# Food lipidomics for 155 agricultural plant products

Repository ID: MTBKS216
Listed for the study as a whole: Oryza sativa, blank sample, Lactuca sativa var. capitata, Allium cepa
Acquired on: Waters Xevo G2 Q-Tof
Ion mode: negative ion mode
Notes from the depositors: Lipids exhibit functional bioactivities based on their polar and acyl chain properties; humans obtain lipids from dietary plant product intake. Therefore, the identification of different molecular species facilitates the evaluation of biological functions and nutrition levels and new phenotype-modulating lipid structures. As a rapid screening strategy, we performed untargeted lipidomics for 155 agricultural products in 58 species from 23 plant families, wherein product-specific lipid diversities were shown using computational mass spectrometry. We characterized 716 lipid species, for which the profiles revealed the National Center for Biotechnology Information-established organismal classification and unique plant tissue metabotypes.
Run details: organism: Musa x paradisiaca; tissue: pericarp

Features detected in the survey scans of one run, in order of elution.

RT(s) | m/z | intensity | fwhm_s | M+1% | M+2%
288 | 121.034 | 1.8e2 | 2 | - | -
288 | 756.556 | 5.1e2 | 1 | - | -
288 | 866.518 | 4.5e2 | 2 | 50 | -
288 | 718.911 | 4.0e2 | 5 | - | -
288 | 769.437 | 3.2e2 | 1 | - | -
288 | 741.542 | 2.8e2 | 3 | - | -
288 | 792.532 | 2.2e2 | 2 | - | -
288 | 144.922 | 7.0e2 | 2 | - | -
288 | 299.201 | 5.9e2 | 1 | - | -
288 | 322.714 | 3.7e2 | 4 | - | -
288 | 1584.218 | 3.2e2 | 2 | - | -
289 | 826.549 | 4.8e2 | 5 | - | -
289 | 625.451 | 3.0e2 | 2 | - | -
289 | 929.632 | 2.0e2 | 2 | - | -
289 | 191.023 | 2.0e2 | 2 | - | -
289 | 819.563 | 5.2e2 | 1 | - | -
289 | 771.392 | 3.9e2 | 3 | - | -
289 | 718.406 | 3.4e2 | 3 | - | -
289 | 900.653 | 2.6e2 | 3 | - | -
289 | 932.581 | 2.5e2 | 3 | - | -
289 | 919.598 | 2.4e2 | 2 | - | -
289 | 844.587 | 6.7e2 | 2 | - | -
289 | 123.053 | 2.6e2 | 2 | - | -
289 | 1586.227 | 2.0e2 | 2 | - | -
290 | 817.550 | 6.6e2 | 2 | - | -
290 | 841.592 | 3.3e2 | 3 | - | -
290 | 133.013 | 3.0e2 | 3 | - | -
290 | 904.511 | 2.2e2 | 2 | - | -
290 | 1487.090 | 7.3e2 | 1 | - | -
290 | 913.598 | 6.0e2 | 1 | - | -
290 | 857.615 | 6.1e2 | 2 | - | -
290 | 101.931 | 3.6e2 | 4 | - | -
290 | 286.747 | 2.9e2 | 2 | - | -
290 | 473.392 | 7.3e2 | 5 | - | -
290 | 714.501 | 3.4e2 | 2 | - | -
290 | 842.570 | 2.9e2 | 2 | - | -
290 | 106.041 | 2.9e2 | 5 | - | -
291 | 697.483 | 7.4e2 | 4 | - | -
291 | 866.538 | 3.7e2 | 2 | - | -
291 | 320.712 | 2.4e2 | 4 | - | -
